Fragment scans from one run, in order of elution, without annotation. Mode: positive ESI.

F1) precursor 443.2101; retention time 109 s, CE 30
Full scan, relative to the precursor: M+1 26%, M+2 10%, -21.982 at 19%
    [67.0550,272]
    [92.1014,135]
    [226.9860,132]
    [255.0167,641]
    [271.0116,140]
    [273.0273,521]
    [307.0855,298]
    [323.0794,999]
    [339.0747,165]
    [341.0906,269]

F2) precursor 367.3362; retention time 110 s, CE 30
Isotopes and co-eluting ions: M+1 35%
    [69.0706,401]
    [71.0861,363]
    [83.0860,362]
    [92.1024,999]
    [145.1017,466]
    [174.1701,387]
    [174.9664,364]
    [238.8492,386]
    [333.8213,391]
    [367.3309,555]

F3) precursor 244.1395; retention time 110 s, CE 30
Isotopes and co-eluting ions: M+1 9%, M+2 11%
    [101.0086,265]
    [119.0191,999]
    [124.0245,91]
    [137.0294,330]
    [142.0348,705]
    [143.0554,48]
    [160.0454,193]
    [161.0658,940]
    [179.0762,539]
    [184.0816,96]

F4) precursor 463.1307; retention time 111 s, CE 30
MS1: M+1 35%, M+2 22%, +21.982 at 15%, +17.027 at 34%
    [59.0612,718]
    [92.1026,200]
    [146.1763,168]
    [223.0637,602]
    [225.0431,403]
    [299.0612,999]

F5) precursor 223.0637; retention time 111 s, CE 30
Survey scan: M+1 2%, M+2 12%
    [50.4262,261]
    [52.0190,274]
    [59.4846,333]
    [70.8055,328]
    [83.8314,354]
    [84.6431,322]
    [93.1679,328]
    [149.0229,999]

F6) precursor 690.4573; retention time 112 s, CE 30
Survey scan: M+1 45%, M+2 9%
    [85.0290,179]
    [92.1028,147]
    [203.1062,70]
    [221.1169,190]
    [259.1689,999]
    [267.1217,94]
    [323.1829,74]
    [474.0292,49]
    [543.2928,128]
    [599.3566,87]

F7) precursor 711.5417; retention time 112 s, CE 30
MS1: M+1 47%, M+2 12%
    [59.0612,999]
    [92.1019,188]
    [259.1696,266]
    [328.0017,144]
    [332.2109,156]
    [693.8504,175]

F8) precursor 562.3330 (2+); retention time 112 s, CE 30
    [86.0969,50]
    [92.1021,106]
    [104.1075,59]
    [118.0133,41]
    [125.0005,37]
    [139.1115,117]
    [162.0217,48]
    [179.0485,116]
    [184.0732,999]
    [203.2448,35]

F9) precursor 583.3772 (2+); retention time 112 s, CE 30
    [85.2010,635]
    [184.0739,620]
    [284.6829,855]
    [285.1794,897]
    [288.7016,595]
    [476.3147,999]
    [583.3737,883]
    [644.3539,620]
    [775.4589,793]
    [793.1678,647]

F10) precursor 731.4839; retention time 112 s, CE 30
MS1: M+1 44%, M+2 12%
    [59.0613,999]
    [69.9849,116]
    [253.8233,140]
    [427.2894,125]

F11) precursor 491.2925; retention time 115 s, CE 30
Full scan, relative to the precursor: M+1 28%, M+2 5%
    [56.9026,207]
    [59.0612,950]
    [92.1052,561]
    [323.1039,952]
    [379.1651,999]

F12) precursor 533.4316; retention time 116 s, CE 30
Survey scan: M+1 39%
    [59.0612,154]
    [92.1034,64]
    [206.0804,72]
    [263.8434,67]
    [267.1325,72]
    [533.4308,999]

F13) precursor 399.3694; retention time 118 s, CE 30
    [57.0706,50]
    [59.0612,999]
    [71.0865,52]
    [92.1053,71]
    [143.1172,57]
    [166.8634,64]

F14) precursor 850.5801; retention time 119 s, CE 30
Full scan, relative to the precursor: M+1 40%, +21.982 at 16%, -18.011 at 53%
    [106.9077,61]
    [150.8795,68]
    [152.1885,66]
    [184.0733,999]
    [229.9198,84]
    [407.9110,71]
    [497.0731,69]
    [513.5005,73]

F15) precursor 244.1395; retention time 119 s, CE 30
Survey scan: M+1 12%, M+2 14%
    [101.0087,285]
    [119.0192,878]
    [124.0245,66]
    [137.0293,274]
    [142.0349,607]
    [143.0558,35]
    [160.0453,172]
    [161.0659,999]
    [179.0763,539]
    [184.0820,65]

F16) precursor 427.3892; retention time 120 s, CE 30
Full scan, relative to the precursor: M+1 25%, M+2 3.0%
    [59.0612,27]
    [92.1045,27]
    [324.3257,999]

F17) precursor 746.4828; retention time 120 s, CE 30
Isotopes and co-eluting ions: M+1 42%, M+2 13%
    [92.1042,466]
    [163.1127,452]
    [184.0738,999]
    [267.1226,558]
    [321.1337,611]
    [323.1834,474]
    [339.1448,571]
    [377.1958,660]
    [395.2083,629]
    [527.3022,508]

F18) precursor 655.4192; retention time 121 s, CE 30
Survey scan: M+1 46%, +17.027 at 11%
    [65.9484,23]
    [92.1058,90]
    [131.0062,28]
    [203.1061,73]
    [259.1689,999]
    [288.7371,28]
    [327.6712,29]
    [486.2985,33]
    [520.1666,36]

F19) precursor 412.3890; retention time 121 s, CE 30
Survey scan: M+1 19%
    [59.0612,999]
    [71.0213,22]
    [160.9536,26]
    [170.8746,26]
    [394.0020,29]

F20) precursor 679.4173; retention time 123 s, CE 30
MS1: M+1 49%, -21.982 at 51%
    [71.1001,28]
    [74.0038,26]
    [100.1236,28]
    [184.0738,63]
    [204.9340,33]
    [373.3278,32]
    [575.4994,33]
    [676.4696,32]
    [679.4178,999]

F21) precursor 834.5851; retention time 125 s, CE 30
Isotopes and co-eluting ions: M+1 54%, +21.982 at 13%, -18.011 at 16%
    [65.0193,24]
    [86.0970,69]
    [92.1024,56]
    [122.8649,28]
    [184.0732,999]
    [184.8881,31]
    [398.8565,33]
    [484.5066,28]

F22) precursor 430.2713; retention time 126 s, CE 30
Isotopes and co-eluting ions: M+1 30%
    [59.0612,160]
    [92.1007,116]
    [133.0043,197]
    [133.9883,158]
    [151.0151,141]
    [174.0308,350]
    [175.0147,246]
    [192.0412,999]
    [311.2927,160]
    [372.2198,280]

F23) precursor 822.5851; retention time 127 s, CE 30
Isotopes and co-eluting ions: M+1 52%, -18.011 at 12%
    [86.0971,82]
    [92.1032,206]
    [95.8691,48]
    [184.0731,999]
    [202.1937,48]
    [211.9407,46]
    [372.0021,51]
    [434.1577,52]
    [453.5437,51]
    [529.0926,58]

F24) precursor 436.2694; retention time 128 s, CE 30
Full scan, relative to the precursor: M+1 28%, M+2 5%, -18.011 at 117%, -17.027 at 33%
    [50.0268,35]
    [92.1039,98]
    [135.0805,363]
    [168.0249,45]
    [209.1169,999]
    [337.8470,43]
    [348.8701,39]
    [396.2708,51]

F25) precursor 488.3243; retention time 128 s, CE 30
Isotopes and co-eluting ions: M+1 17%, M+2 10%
    [59.0611,221]
    [92.1025,463]
    [172.1674,225]
    [192.0413,999]
    [456.8165,200]

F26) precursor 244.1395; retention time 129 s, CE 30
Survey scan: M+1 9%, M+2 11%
    [92.1049,88]
    [101.0090,257]
    [119.0192,999]
    [124.0246,75]
    [137.0296,293]
    [142.0349,638]
    [160.0449,169]
    [161.0657,978]
    [179.0762,481]
    [184.0818,84]

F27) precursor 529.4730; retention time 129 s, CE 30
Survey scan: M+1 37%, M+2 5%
    [57.0708,148]
    [59.0612,72]
    [92.1020,101]
    [92.1073,30]
    [124.8412,27]
    [137.0595,160]
    [175.1114,128]
    [197.0987,32]
    [281.2949,999]
    [362.1733,28]

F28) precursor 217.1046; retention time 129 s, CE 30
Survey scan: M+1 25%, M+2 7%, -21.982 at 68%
    [51.0359,36]
    [67.0278,39]
    [69.0250,41]
    [73.9024,44]
    [75.9033,43]
    [92.1016,152]
    [92.1068,54]
    [114.0918,75]
    [217.1045,999]

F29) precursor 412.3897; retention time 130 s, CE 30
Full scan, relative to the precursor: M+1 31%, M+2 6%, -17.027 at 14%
    [59.0613,999]
    [66.8426,65]
    [80.5402,68]
    [84.7875,62]
    [92.1005,201]
    [111.3559,99]
    [122.1108,72]
    [172.3457,88]

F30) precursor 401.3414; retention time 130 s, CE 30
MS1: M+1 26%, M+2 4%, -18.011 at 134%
    [59.0611,999]
    [92.1016,656]
    [92.1066,318]
    [115.0756,423]
    [115.1435,326]
    [191.1060,422]
    [191.9854,311]
    [212.2063,342]
    [241.0676,378]
    [401.3396,779]

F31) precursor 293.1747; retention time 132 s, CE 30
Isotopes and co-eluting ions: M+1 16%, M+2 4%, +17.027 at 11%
    [52.0311,81]
    [92.1032,190]
    [101.0601,128]
    [113.0842,100]
    [237.1123,223]
    [279.8587,114]
    [293.1739,999]

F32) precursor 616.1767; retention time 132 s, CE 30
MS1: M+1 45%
    [53.0614,358]
    [98.1295,491]
    [261.7438,597]
    [557.1649,948]
    [616.1768,999]

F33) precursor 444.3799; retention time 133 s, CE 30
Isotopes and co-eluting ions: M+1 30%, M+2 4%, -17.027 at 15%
    [50.9276,104]
    [52.7294,100]
    [58.3444,102]
    [59.0612,999]
    [82.4974,128]
    [83.8121,112]
    [92.1050,354]
    [107.2104,116]
    [300.6095,127]
    [395.5038,128]

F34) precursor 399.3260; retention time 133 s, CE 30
    [59.0614,999]
    [116.0705,616]
    [146.1157,624]
    [381.3141,604]
    [399.3237,969]

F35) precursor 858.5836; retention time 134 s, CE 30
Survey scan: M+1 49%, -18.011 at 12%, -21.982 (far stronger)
    [86.0970,195]
    [92.0997,93]
    [92.1050,167]
    [131.9789,60]
    [184.0733,999]
    [394.6920,69]
    [429.2620,61]
    [675.5154,499]
    [734.1646,67]
    [799.5062,150]

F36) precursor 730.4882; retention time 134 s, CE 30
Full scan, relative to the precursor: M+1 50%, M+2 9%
    [67.0344,188]
    [79.0502,255]
    [83.0497,279]
    [92.1041,554]
    [184.0730,999]
    [323.1488,876]
    [379.2114,768]

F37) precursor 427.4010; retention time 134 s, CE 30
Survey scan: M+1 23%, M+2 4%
    [54.9147,40]
    [58.9535,42]
    [59.0612,999]
    [92.1001,58]
    [92.1050,136]
    [117.9606,51]
    [128.8377,49]
    [222.0725,61]
    [345.3246,62]
    [382.4697,56]

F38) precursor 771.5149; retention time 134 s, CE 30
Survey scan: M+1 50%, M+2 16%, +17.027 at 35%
    [59.0612,999]
    [92.1041,564]
    [184.0750,139]
    [228.0115,135]
    [378.0143,159]
    [434.4836,136]

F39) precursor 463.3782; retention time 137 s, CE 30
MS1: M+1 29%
    [59.0612,868]
    [77.9247,243]
    [92.1022,803]
    [177.0910,999]
    [193.0857,393]
    [233.0902,302]
    [445.3643,480]

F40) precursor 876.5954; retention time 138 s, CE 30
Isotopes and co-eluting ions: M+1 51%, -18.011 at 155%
    [65.0719,69]
    [92.1045,336]
    [184.0734,999]
    [248.8331,87]
    [259.3163,88]
    [441.0346,93]
    [447.1880,89]
    [523.2123,79]

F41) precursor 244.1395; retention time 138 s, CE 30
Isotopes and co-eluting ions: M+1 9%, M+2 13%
    [92.1018,156]
    [101.0086,392]
    [119.0191,999]
    [124.0246,73]
    [137.0295,294]
    [142.0349,611]
    [160.0455,152]
    [161.0658,981]
    [163.1478,70]
    [179.0760,411]

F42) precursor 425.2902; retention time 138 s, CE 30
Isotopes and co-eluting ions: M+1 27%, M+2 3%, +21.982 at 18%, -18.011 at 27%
    [59.0610,700]
    [74.1046,340]
    [85.0585,407]
    [261.2760,491]
    [279.1060,679]
    [315.1801,999]
    [337.6942,388]
    [383.2408,529]

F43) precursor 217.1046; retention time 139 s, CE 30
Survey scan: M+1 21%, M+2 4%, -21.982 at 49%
    [66.9591,46]
    [92.1019,73]
    [114.0920,89]
    [119.9266,58]
    [155.0700,59]
    [217.1048,999]

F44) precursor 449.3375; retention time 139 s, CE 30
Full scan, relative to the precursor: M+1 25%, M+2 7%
    [53.4979,64]
    [54.3324,60]
    [59.0612,999]
    [85.7819,64]
    [91.5961,77]
    [92.1037,314]
    [105.5313,62]
    [158.6005,73]

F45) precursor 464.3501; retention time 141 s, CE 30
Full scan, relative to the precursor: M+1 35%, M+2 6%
    [59.0612,46]
    [92.1058,37]
    [335.2938,43]
    [423.3231,999]
    [441.3315,68]

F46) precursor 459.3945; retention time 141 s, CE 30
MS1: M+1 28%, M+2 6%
    [59.0613,999]
    [92.1048,84]
    [216.2027,33]
    [228.9906,29]
    [240.8487,28]
    [350.4078,33]

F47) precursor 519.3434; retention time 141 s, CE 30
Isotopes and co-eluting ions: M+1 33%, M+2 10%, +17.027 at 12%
    [59.0612,999]
    [90.9943,43]
    [92.1038,93]
    [93.9431,43]
    [160.0863,42]
    [450.4652,51]

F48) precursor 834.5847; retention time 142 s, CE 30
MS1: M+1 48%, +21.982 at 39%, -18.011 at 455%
    [86.0971,77]
    [92.1015,59]
    [125.0000,55]
    [184.0732,999]
    [300.2928,43]
    [442.9186,48]
    [468.2551,42]
    [468.6919,40]
    [504.8233,43]
    [548.0543,50]

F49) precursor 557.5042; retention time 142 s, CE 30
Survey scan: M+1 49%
    [57.0708,103]
    [59.0612,317]
    [92.1041,153]
    [137.0598,179]
    [175.1111,112]
    [309.3260,999]

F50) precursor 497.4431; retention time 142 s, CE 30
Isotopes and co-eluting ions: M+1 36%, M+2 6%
    [59.0612,999]
    [92.1027,211]
    [115.0858,63]
    [190.2011,60]
    [214.2736,66]
    [246.9711,69]
    [317.1112,61]
    [403.4639,70]

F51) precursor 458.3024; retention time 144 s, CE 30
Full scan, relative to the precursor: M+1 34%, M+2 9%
    [59.0612,584]
    [60.0238,172]
    [133.0044,278]
    [157.0047,203]
    [174.0304,352]
    [175.0152,321]
    [186.9728,203]
    [192.0415,999]
    [210.8242,193]
    [400.2489,420]

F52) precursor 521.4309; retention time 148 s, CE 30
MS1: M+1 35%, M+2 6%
    [56.4991,46]
    [58.2758,51]
    [59.0613,999]
    [63.2635,49]
    [69.5196,59]
    [104.2314,56]
    [104.4579,53]
    [293.2181,61]

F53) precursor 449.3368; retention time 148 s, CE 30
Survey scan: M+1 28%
    [59.0613,999]

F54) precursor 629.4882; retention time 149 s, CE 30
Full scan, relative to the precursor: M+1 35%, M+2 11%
    [59.0613,999]
    [68.0470,62]
    [92.1039,189]
    [213.9482,65]
    [220.9849,70]
    [513.4889,63]

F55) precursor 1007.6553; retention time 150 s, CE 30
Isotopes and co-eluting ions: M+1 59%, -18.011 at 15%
    [92.1050,999]
    [115.0483,262]
    [278.1714,310]
    [382.9618,353]

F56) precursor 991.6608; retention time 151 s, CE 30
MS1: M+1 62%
    [92.1043,999]
    [236.1964,335]
    [265.8768,358]
    [268.7427,327]
    [290.0115,375]
    [313.0898,330]
    [329.3204,334]
    [392.1443,354]
    [496.7320,392]
    [711.5859,323]

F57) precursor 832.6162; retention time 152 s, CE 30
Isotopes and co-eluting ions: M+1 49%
    [86.0970,56]
    [92.0994,74]
    [92.1056,158]
    [109.9007,43]
    [184.0732,999]

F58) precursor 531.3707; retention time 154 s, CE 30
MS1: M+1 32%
    [59.0612,999]
    [92.1034,60]
    [117.8583,33]
    [122.9635,31]
    [128.9073,33]
    [390.6546,33]
    [403.1095,32]

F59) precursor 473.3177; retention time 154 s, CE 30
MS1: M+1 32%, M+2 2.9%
    [59.0612,571]
    [92.1042,73]
    [111.0993,70]
    [205.0736,68]
    [249.0670,106]
    [305.1293,315]
    [361.1924,999]
    [413.2656,119]
    [417.2542,283]
    [449.8831,78]

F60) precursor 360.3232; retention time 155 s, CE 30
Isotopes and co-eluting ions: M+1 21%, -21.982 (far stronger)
    [59.0614,180]
    [59.7352,144]
    [61.4500,132]
    [94.6941,164]
    [149.3963,154]
    [152.7590,153]
    [188.2832,158]
    [229.0422,171]
    [360.3220,999]

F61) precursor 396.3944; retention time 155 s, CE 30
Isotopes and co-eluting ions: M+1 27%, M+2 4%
    [59.0613,999]
    [60.0563,85]
    [67.9013,90]
    [92.1049,120]
    [157.1759,81]
    [179.2184,91]
    [198.1598,85]

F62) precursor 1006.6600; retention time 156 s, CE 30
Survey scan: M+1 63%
    [163.1112,287]
    [219.1742,999]
    [321.1329,898]
    [377.1953,705]
    [415.1756,519]
    [469.1818,535]
    [487.1940,466]
    [525.2466,299]
    [527.2992,500]
    [635.2475,344]

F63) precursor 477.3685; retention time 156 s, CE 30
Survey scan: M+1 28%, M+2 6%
    [59.0612,999]
    [65.9230,27]
    [92.1032,155]
    [169.0440,29]
    [181.1645,33]
    [407.3702,38]

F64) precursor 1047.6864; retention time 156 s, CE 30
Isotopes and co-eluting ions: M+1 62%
    [90.0607,455]
    [92.1006,999]
    [92.1063,741]
    [106.9656,523]
    [339.3922,647]

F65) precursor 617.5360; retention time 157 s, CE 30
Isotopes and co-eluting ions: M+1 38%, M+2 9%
    [59.0612,999]
    [92.1048,29]
    [503.4226,21]
    [580.2370,21]

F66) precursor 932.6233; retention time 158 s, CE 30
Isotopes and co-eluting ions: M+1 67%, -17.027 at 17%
    [85.9191,56]
    [184.0732,79]
    [249.7330,59]
    [259.1690,999]
    [348.0025,68]

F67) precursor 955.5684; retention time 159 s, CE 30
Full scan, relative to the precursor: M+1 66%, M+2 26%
    [69.9180,68]
    [87.0159,61]
    [92.1008,141]
    [92.1067,136]
    [102.0998,60]
    [113.9619,63]
    [125.0219,57]
    [566.8964,73]
    [723.5918,69]
    [955.5663,999]

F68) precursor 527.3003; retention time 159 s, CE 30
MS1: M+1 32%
    [57.0707,49]
    [59.0612,99]
    [83.0498,200]
    [149.0597,140]
    [162.1878,35]
    [163.1115,999]
    [365.1962,51]
    [392.6994,34]
    [471.2399,38]
    [527.2994,393]

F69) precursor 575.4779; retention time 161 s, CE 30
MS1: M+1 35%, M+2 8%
    [59.0613,88]
    [73.0768,45]
    [85.0765,55]
    [92.1021,103]
    [282.2791,999]
    [311.3049,367]
    [323.3069,39]
    [474.5549,35]
    [557.4695,58]
    [575.4774,339]

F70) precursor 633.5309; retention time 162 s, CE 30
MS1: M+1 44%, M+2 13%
    [59.0612,729]
    [92.1045,453]
    [282.2782,999]
    [282.7998,364]
    [311.3039,493]
    [332.9182,317]
    [575.4750,806]

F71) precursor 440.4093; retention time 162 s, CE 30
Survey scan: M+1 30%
    [51.9370,219]
    [59.0867,250]
    [92.1019,391]
    [129.0582,332]
    [161.0202,300]
    [283.2628,581]
    [340.3214,999]
    [370.7810,316]
    [440.4078,916]

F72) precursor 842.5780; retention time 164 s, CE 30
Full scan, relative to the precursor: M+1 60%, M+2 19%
    [59.0612,999]
    [75.1012,62]
    [92.1026,225]
    [184.0734,133]
    [260.8720,61]
    [339.2892,61]

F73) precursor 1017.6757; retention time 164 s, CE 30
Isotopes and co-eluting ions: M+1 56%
    [92.1017,999]
    [100.0084,250]
    [320.3055,256]
    [551.4102,266]
    [762.2676,284]

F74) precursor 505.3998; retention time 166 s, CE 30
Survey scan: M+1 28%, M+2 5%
    [59.0613,999]
    [71.0162,35]
    [95.0029,35]
    [114.1073,35]
    [119.9168,38]
    [122.1552,38]
    [322.1845,38]
    [411.7907,39]

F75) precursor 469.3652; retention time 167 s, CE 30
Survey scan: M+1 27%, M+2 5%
    [59.0611,630]
    [75.0766,180]
    [92.1046,999]
    [103.0275,204]
    [171.0853,222]
    [193.0853,201]
    [378.3488,250]

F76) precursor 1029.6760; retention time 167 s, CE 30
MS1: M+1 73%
    [73.8921,675]
    [124.9546,922]
    [192.1343,738]
    [259.8611,700]
    [291.7719,796]
    [293.2177,853]
    [502.0585,926]
    [717.8024,999]
    [896.6082,974]

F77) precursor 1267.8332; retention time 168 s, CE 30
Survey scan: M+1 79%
    [92.1035,999]
    [136.9721,134]
    [202.7739,150]
    [272.1096,178]
    [1109.0781,171]
    [1112.6692,171]
    [1136.6223,164]
    [1190.3116,211]

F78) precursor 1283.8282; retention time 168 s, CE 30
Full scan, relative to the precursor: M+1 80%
    [92.1021,999]
    [140.9263,254]
    [244.1909,252]
    [325.2105,277]
    [548.9014,279]
    [785.9793,290]

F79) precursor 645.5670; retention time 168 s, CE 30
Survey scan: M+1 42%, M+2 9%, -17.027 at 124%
    [55.9337,42]
    [59.0613,999]
    [92.1002,105]
    [92.1061,89]
    [138.8430,49]
    [253.8395,55]
    [565.2803,53]

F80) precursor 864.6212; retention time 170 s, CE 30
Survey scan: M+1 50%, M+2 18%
    [86.0971,59]
    [184.0732,999]

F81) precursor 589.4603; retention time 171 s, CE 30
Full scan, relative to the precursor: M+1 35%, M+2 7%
    [59.0613,999]
    [92.1050,173]
    [108.0206,65]
    [150.0823,61]
    [566.8774,78]

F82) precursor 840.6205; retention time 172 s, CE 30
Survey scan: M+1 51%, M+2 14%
    [86.0970,56]
    [184.0733,999]
    [655.5613,36]

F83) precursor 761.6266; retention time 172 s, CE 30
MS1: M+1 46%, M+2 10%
    [59.9357,24]
    [86.0970,57]
    [92.1022,114]
    [184.0733,999]
    [271.9840,31]
    [426.3055,34]
    [442.7865,28]
    [532.6934,29]
    [586.1333,34]
    [612.9294,42]

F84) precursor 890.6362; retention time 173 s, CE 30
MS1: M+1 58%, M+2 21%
    [79.0551,21]
    [86.0970,75]
    [92.1056,23]
    [125.0000,23]
    [184.0733,999]
    [300.9939,24]
    [366.2747,21]
    [705.5747,22]

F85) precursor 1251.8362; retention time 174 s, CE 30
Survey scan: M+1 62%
    [92.1035,999]
    [134.1390,148]
    [440.5019,172]
    [569.9776,165]
    [1143.3690,209]

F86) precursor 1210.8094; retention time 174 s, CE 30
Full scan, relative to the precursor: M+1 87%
    [92.1012,70]
    [188.0840,22]
    [203.1064,116]
    [219.1740,66]
    [259.1690,999]
    [259.1971,34]
    [415.1731,32]
    [471.2358,26]
    [899.5863,24]

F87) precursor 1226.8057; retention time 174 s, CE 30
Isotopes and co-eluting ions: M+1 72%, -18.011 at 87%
    [92.1013,355]
    [209.1177,277]
    [219.1737,293]
    [237.1114,999]
    [293.1744,630]
    [445.0552,124]
    [480.7147,116]
    [666.3235,136]
    [700.8172,124]
    [879.4336,145]

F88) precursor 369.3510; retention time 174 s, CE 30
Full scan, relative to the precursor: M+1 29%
    [82.9546,269]
    [92.1049,999]
    [95.0862,314]
    [109.1018,534]
    [147.1174,552]
    [161.1317,532]
    [217.1988,297]
    [369.3506,534]

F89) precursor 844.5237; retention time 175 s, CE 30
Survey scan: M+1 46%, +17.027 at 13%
    [92.0999,350]
    [92.1058,436]
    [97.0775,176]
    [128.9716,179]
    [155.0518,167]
    [184.0729,999]
    [185.0760,181]
    [231.8227,160]
    [458.3630,187]
    [486.4005,190]

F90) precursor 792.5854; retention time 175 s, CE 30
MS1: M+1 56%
    [86.0970,80]
    [104.1072,20]
    [124.9998,29]
    [184.0733,999]

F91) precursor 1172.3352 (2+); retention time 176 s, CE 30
    [162.0088,235]
    [184.0726,999]
    [254.3635,276]
    [269.5644,333]
    [296.6294,330]
    [363.2083,393]
    [524.5654,421]
    [696.6127,398]
    [732.1535,444]
    [1072.2303,428]

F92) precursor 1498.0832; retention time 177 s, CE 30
    [125.0001,48]
    [184.0732,999]
    [185.0770,77]
    [186.9577,29]
    [489.5086,30]
    [649.3244,32]
    [697.3114,32]

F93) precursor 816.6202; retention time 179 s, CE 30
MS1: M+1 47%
    [67.0551,23]
    [86.0970,62]
    [92.1018,31]
    [184.0732,999]
    [675.5303,27]

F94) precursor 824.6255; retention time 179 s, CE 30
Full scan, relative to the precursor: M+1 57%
    [59.0613,66]
    [86.0970,55]
    [92.1034,53]
    [184.0733,999]

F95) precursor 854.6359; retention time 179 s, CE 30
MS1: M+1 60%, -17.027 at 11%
    [92.1027,106]
    [124.9997,45]
    [172.1031,31]
    [184.0732,999]
    [410.4803,32]
    [476.7823,33]
    [491.0742,32]
    [556.4485,41]
    [738.6511,34]
    [759.8329,34]

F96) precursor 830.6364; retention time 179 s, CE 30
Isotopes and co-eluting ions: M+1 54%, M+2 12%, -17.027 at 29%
    [78.9395,38]
    [86.0970,142]
    [92.1051,39]
    [146.9817,70]
    [184.0731,999]
    [398.0026,38]
    [404.3967,43]
    [446.2031,44]
    [503.7708,43]
    [647.4991,82]

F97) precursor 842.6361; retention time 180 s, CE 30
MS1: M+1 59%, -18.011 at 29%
    [86.0969,55]
    [92.1011,50]
    [92.1070,42]
    [124.9997,35]
    [184.0732,999]
    [504.3431,22]
    [519.3999,22]
    [519.4958,22]
    [623.5033,25]
    [784.5797,26]

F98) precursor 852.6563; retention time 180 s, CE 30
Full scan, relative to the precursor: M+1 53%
    [86.0970,48]
    [184.0732,999]
    [794.6052,20]

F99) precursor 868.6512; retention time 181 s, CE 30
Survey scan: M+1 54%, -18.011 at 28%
    [86.0971,52]
    [125.0001,25]
    [184.0732,999]
    [810.5856,24]

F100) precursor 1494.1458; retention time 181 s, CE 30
    [184.0735,999]
    [191.1385,187]
    [203.0900,198]
    [214.7749,163]
    [264.8896,178]
    [398.7325,208]
    [639.6445,203]

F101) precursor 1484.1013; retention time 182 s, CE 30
    [168.8714,98]
    [168.8857,88]
    [184.0731,999]
    [198.2556,87]
    [225.8750,106]
    [651.7062,100]
    [899.2928,104]
    [1035.7319,118]
    [1234.5576,123]

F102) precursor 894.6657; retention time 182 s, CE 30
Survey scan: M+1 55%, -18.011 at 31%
    [86.0970,69]
    [92.1040,160]
    [184.0732,999]
    [285.2794,28]
    [709.6234,29]

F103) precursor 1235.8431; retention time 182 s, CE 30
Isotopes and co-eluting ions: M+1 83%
    [104.0628,932]
    [119.9077,818]
    [315.4917,883]
    [982.6844,999]

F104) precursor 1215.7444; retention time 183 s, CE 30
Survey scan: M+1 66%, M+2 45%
    [92.1000,133]
    [92.1061,263]
    [167.8221,78]
    [622.2012,66]
    [655.0484,64]
    [930.9265,72]
    [1061.2195,76]
    [1147.4176,73]
    [1183.6860,87]
    [1215.7473,999]

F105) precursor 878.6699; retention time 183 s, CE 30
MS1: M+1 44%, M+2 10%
    [86.0970,73]
    [92.1037,202]
    [184.0733,999]
    [308.6928,50]
    [374.3093,41]
    [512.7182,49]
    [523.0115,44]

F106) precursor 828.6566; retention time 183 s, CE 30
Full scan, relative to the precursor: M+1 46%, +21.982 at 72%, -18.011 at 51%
    [78.0313,98]
    [111.8582,100]
    [148.1349,94]
    [149.1715,92]
    [154.9552,93]
    [184.0732,999]
    [200.8754,106]
    [416.6749,119]
    [468.0932,137]
    [753.0982,104]

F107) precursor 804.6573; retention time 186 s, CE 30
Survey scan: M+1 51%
    [86.0970,43]
    [92.1042,20]
    [184.0732,999]

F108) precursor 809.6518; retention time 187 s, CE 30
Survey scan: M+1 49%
    [86.0970,90]
    [92.1051,50]
    [125.0002,27]
    [184.0732,999]

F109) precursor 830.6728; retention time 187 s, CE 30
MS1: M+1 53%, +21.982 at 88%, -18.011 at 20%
    [64.9671,33]
    [86.0971,56]
    [92.1000,58]
    [92.1059,81]
    [184.0731,999]
    [785.8408,37]

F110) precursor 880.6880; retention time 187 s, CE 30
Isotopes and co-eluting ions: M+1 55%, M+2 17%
    [83.0435,43]
    [92.1039,112]
    [184.0731,999]
    [223.0676,46]
    [244.9101,47]
    [256.8094,43]
    [472.0093,45]
    [506.2741,54]
    [516.5516,48]
    [749.6629,45]

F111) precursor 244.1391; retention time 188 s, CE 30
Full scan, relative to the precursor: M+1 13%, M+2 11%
    [101.0089,247]
    [101.9501,102]
    [119.0191,863]
    [124.0245,86]
    [137.0294,322]
    [142.0348,695]
    [160.0448,150]
    [161.0658,999]
    [179.0763,489]
    [184.0821,68]

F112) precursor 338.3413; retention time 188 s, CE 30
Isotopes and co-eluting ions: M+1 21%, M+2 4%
    [57.0709,241]
    [83.0863,345]
    [90.9141,236]
    [95.0865,275]
    [122.9004,264]
    [127.1333,299]
    [177.9431,265]
    [256.2634,862]
    [338.3405,999]

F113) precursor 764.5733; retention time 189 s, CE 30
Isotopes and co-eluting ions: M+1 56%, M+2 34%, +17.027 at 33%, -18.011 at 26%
    [60.0816,41]
    [102.1281,999]

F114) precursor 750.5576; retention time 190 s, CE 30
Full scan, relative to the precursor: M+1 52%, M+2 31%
    [88.1126,999]

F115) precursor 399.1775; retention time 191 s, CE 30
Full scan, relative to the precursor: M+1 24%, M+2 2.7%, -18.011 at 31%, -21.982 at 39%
    [59.0612,172]
    [79.8309,91]
    [82.8738,90]
    [138.5727,100]
    [140.3534,104]
    [399.1768,999]

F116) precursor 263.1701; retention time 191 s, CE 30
    [101.0088,216]
    [101.9502,158]
    [119.0191,824]
    [132.1382,537]
    [137.0294,244]
    [146.1539,64]
    [161.0395,140]
    [161.0658,999]
    [179.0764,449]
    [203.1124,79]

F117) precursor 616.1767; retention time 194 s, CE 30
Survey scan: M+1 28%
    [88.9294,411]
    [475.2731,423]
    [548.3915,553]
    [616.1790,999]

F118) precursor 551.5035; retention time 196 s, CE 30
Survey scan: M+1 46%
    [51.1793,375]
    [52.2045,373]
    [57.6372,514]
    [59.4563,468]
    [71.0863,403]
    [71.8359,444]
    [92.1032,999]
    [101.3243,460]
    [189.7095,494]
    [241.4459,470]

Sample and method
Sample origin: Homo sapiens
Mass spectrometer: Thermo Q Exactive Orbitrap
Study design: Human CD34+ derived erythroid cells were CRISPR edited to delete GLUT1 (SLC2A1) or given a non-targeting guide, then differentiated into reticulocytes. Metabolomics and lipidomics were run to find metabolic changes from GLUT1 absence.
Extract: MeOH:MeCN:H2O (5:3:2)
Material: cultured CD34+-derived reticulocytes
Method: lipidomics, positive mode
Dataset: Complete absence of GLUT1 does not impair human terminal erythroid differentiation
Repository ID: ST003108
